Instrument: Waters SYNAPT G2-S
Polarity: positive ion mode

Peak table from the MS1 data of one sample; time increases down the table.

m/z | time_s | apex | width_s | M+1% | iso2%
279.121 | 201 | 1.2e3 | 81 | - | -
374.253 | 201 | 1.1e3 | 16 | - | -
132.081 | 201 | 1.1e3 | 23 | - | -
261.111 | 201 | 8.9e2 | 45 | - | -
250.901 | 201 | 8.5e2 | 40 | - | -
275.128 | 201 | 7.3e2 | 32 | - | -
273.167 | 204 | 2.0e3 | 16 | - | -
262.109 | 204 | 1.3e3 | 28 | - | -
244.098 | 204 | 1.1e3 | 45 | - | -
148.076 | 208 | 1.8e3 | 20 | - | -
229.141 | 208 | 1.7e3 | 25 | - | -
261.149 | 208 | 1.6e3 | 25 | - | -
225.123 | 208 | 1.2e3 | 33 | - | -
279.157 | 208 | 7.3e2 | 28 | - | -
245.084 | 208 | 5.6e2 | 68 | - | -
138.055 | 208 | 4.2e2 | 15 | - | -
304.120 | 208 | 3.5e2 | 36 | - | -
293.135 | 213 | 1.3e3 | 36 | - | -
455.190 | 213 | 8.3e2 | 48 | - | -
303.073 | 213 | 6.2e2 | 52 | - | -
209.081 | 216 | 1.9e3 | 25 | - | -
448.252 | 216 | 1.3e3 | 25 | - | -
136.931 | 216 | 1.0e3 | 185 | - | -
138.988 | 216 | 4.6e2 | 73 | - | -
129.067 | 221 | 1.8e3 | 16 | - | -
147.078 | 221 | 1.3e3 | 16 | - | -
136.076 | 221 | 1.2e3 | 36 | - | -
179.106 | 221 | 4.3e2 | 76 | - | -
417.117 | 224 | 6.3e2 | 43 | - | -
163.112 | 224 | 5.3e2 | 56 | - | -
341.156 | 224 | 4.4e2 | 36 | - | -
285.073 | 224 | 3.2e2 | 45 | - | -
189.091 | 229 | 1.9e3 | 23 | - | -
505.127 | 229 | 1.7e3 | 20 | - | -
203.107 | 229 | 1.7e3 | 28 | - | -
149.097 | 229 | 1.5e3 | 20 | - | -
485.152 | 229 | 1.1e3 | 23 | - | -
221.116 | 229 | 1.1e3 | 28 | - | -
287.101 | 229 | 1.0e3 | 33 | - | -
125.096 | 229 | 8.0e2 | 48 | - | -
329.098 | 229 | 8.0e2 | 45 | - | -
307.152 | 229 | 6.4e2 | 28 | - | -
253.141 | 233 | 9.4e2 | 80 | - | -
401.141 | 233 | 8.9e2 | 32 | - | -
177.128 | 233 | 5.7e2 | 36 | - | -
277.106 | 233 | 4.7e2 | 40 | - | -
353.156 | 233 | 2.8e2 | 32 | - | -
407.130 | 236 | 1.8e3 | 40 | - | -
269.136 | 236 | 1.7e3 | 20 | - | -
233.117 | 236 | 1.5e3 | 15 | - | -
305.100 | 236 | 1.3e3 | 20 | - | -
271.152 | 236 | 7.6e2 | 60 | - | -
325.055 | 236 | 4.1e2 | 125 | - | -
110.009 | 236 | 3.8e2 | 64 | - | -
490.170 | 236 | 3.4e2 | 28 | - | -
102.014 | 236 | 2.7e2 | 28 | - | -
423.126 | 241 | 1.2e3 | 28 | - | -
217.084 | 241 | 1.1e3 | 25 | - | -
405.115 | 241 | 6.9e2 | 16 | - | -
497.098 | 241 | 4.5e2 | 20 | - | -
309.937 | 241 | 4.0e2 | 51 | - | -
199.181 | 244 | 1.9e3 | 16 | - | -
273.075 | 244 | 1.6e3 | 33 | - | -
443.151 | 244 | 1.2e3 | 32 | - | -
445.112 | 244 | 1.0e3 | 21 | - | -
171.149 | 244 | 7.3e2 | 205 | - | -
173.132 | 244 | 3.0e2 | 28 | - | -
117.960 | 244 | 2.8e2 | 45 | - | -
399.162 | 249 | 1.3e3 | 20 | - | -
523.253 | 249 | 7.4e2 | 23 | - | -
184.884 | 249 | 4.1e2 | 45 | - | -
326.196 | 252 | 1.8e3 | 21 | - | -
358.221 | 252 | 1.7e3 | 12 | - | -
233.075 | 252 | 1.6e3 | 20 | - | -
471.181 | 252 | 1.2e3 | 28 | - | -
139.007 | 252 | 9.6e2 | 20 | - | -
161.096 | 252 | 7.9e2 | 36 | - | -
257.136 | 257 | 8.2e2 | 12 | - | -
277.142 | 257 | 8.0e2 | 64 | - | -
193.133 | 257 | 6.1e2 | 60 | - | -
215.106 | 257 | 5.2e2 | 51 | - | -
196.913 | 257 | 5.0e2 | 35 | - | -
297.168 | 257 | 3.6e2 | 40 | - | -
221.155 | 257 | 3.6e2 | 25 | - | -
465.134 | 257 | 3.5e2 | 36 | - | -
193.916 | 257 | 3.3e2 | 43 | - | -
473.198 | 261 | 1.4e3 | 20 | - | -
201.956 | 261 | 6.2e2 | 120 | - | -
145.104 | 261 | 6.2e2 | 28 | - | -
409.146 | 264 | 1.9e3 | 32 | 35 | -
117.070 | 264 | 8.4e2 | 25 | - | -
431.128 | 264 | 7.2e2 | 43 | - | -
414.271 | 264 | 4.9e2 | 96 | - | -
161.133 | 264 | 3.0e2 | 48 | - | -
385.145 | 269 | 1.9e3 | 13 | - | -
159.117 | 269 | 1.1e3 | 40 | - | -
223.130 | 269 | 8.0e2 | 33 | - | -
229.155 | 269 | 7.1e2 | 32 | - | -
317.136 | 269 | 5.0e2 | 28 | - | -
201.127 | 269 | 3.6e2 | 28 | - | -
265.142 | 272 | 1.9e3 | 20 | - | -
247.132 | 272 | 1.5e3 | 28 | - | -
385.115 | 272 | 1.4e3 | 20 | - | -
275.125 | 272 | 1.3e3 | 28 | - | -
203.070 | 272 | 1.2e3 | 23 | - | -
187.075 | 272 | 4.3e2 | 41 | - | -
141.019 | 272 | 4.2e2 | 40 | - | -
309.077 | 272 | 3.3e2 | 33 | - | -
329.157 | 272 | 2.7e2 | 36 | - | -
339.176 | 272 | 2.3e2 | 40 | - | -
199.074 | 272 | 2.2e2 | 36 | - | -
409.182 | 277 | 1.5e3 | 20 | - | -
253.141 | 277 | 1.5e3 | 16 | - | -
147.117 | 277 | 1.4e3 | 16 | - | -
301.161 | 277 | 1.2e3 | 28 | - | -
117.935 | 277 | 1.1e3 | 145 | - | -
175.111 | 277 | 8.4e2 | 20 | - | -
451.154 | 277 | 8.2e2 | 25 | - | -
195.138 | 277 | 7.4e2 | 16 | - | -
387.159 | 277 | 7.0e2 | 25 | - | -
261.113 | 277 | 4.1e2 | 49 | - | -
175.148 | 277 | 3.7e2 | 43 | - | -
236.168 | 277 | 2.9e2 | 48 | - | -
227.126 | 281 | 1.2e3 | 28 | - | -
233.153 | 281 | 1.2e3 | 12 | - | -
112.956 | 281 | 1.1e3 | 180 | - | -
354.226 | 281 | 1.1e3 | 25 | - | -
181.933 | 281 | 6.2e2 | 152 | - | -
179.065 | 281 | 4.8e2 | 35 | - | -
110.009 | 281 | 4.0e2 | 71 | - | -
232.984 | 281 | 2.6e2 | 48 | - | -
183.117 | 285 | 1.5e3 | 28 | - | -
236.938 | 285 | 1.2e3 | 59 | - | -
235.133 | 285 | 1.2e3 | 15 | - | -
291.120 | 285 | 9.6e2 | 44 | - | -
387.163 | 285 | 7.9e2 | 20 | - | -
169.101 | 285 | 7.6e2 | 28 | - | -
157.101 | 285 | 7.3e2 | 56 | - | -
185.132 | 285 | 6.0e2 | 56 | - | -
205.123 | 285 | 5.0e2 | 23 | - | -
165.070 | 285 | 4.9e2 | 60 | - | -
145.930 | 285 | 4.0e2 | 48 | - | -
171.116 | 285 | 3.8e2 | 28 | - | -
199.182 | 285 | 3.5e2 | 20 | - | -
391.133 | 289 | 1.9e3 | 24 | - | -
271.205 | 289 | 1.9e3 | 28 | - | -
253.196 | 289 | 1.4e3 | 28 | - | -
197.912 | 289 | 3.7e2 | 39 | - | -
102.013 | 289 | 3.1e2 | 43 | - | -
280.095 | 289 | 2.8e2 | 39 | - | -
143.960 | 289 | 2.4e2 | 48 | - | -
457.202 | 292 | 1.4e3 | 36 | - | -
218.928 | 292 | 1.2e3 | 185 | - | -
214.917 | 292 | 6.1e2 | 59 | - | -
156.042 | 292 | 5.4e2 | 127 | - | -
227.883 | 292 | 2.7e2 | 51 | - | -
177.956 | 292 | 2.1e2 | 33 | - | -
191.143 | 297 | 1.8e3 | 12 | - | -
163.075 | 297 | 1.1e3 | 16 | - | -
245.894 | 297 | 8.8e2 | 92 | - | -
237.934 | 297 | 7.3e2 | 87 | - | -
486.232 | 297 | 6.9e2 | 48 | - | -
181.086 | 297 | 4.4e2 | 52 | - | -
201.888 | 297 | 3.1e2 | 48 | - | -
150.914 | 297 | 2.4e2 | 52 | - | -
201.091 | 297 | 2.2e2 | 31 | - | -
262.857 | 297 | 2.2e2 | 39 | - | -
125.987 | 300 | 1.8e3 | 238 | - | -
411.162 | 300 | 9.7e2 | 28 | - | -
192.949 | 300 | 6.9e2 | 136 | - | -
331.226 | 300 | 4.2e2 | 31 | - | -
357.841 | 300 | 4.1e2 | 48 | - | -
120.081 | 300 | 3.5e2 | 20 | - | -
167.057 | 300 | 2.1e2 | 43 | - | -
174.128 | 300 | 2.0e2 | 23 | - | -
193.930 | 300 | 1.8e2 | 44 | - | -
208.944 | 305 | 1.0e3 | 72 | - | -
209.927 | 305 | 7.9e2 | 44 | - | -
268.096 | 305 | 3.9e2 | 31 | - | -
173.983 | 305 | 2.3e2 | 20 | - | -
385.146 | 308 | 1.9e3 | 20 | 16 | -
283.085 | 308 | 1.7e3 | 16 | - | -
305.184 | 308 | 1.2e3 | 28 | - | -
286.921 | 308 | 5.4e2 | 61 | - | -
116.951 | 308 | 4.5e2 | 80 | - | -
101.940 | 308 | 4.3e2 | 116 | - | -
445.114 | 308 | 2.4e2 | 20 | - | -
195.930 | 308 | 2.1e2 | 28 | - | -
148.112 | 308 | 1.8e2 | 24 | - | -
317.852 | 308 | 1.6e2 | 24 | - | -
307.861 | 313 | 5.4e2 | 40 | - | -
282.220 | 313 | 3.8e2 | 64 | - | -
279.864 | 313 | 2.6e2 | 56 | - | -
124.087 | 313 | 2.6e2 | 61 | - | -
219.930 | 313 | 2.3e2 | 28 | - | -
217.895 | 313 | 2.0e2 | 43 | - | -
268.910 | 317 | 1.8e3 | 80 | - | -
159.957 | 317 | 1.2e3 | 108 | - | -
158.962 | 317 | 9.8e2 | 177 | - | -
191.940 | 317 | 7.7e2 | 79 | - | -
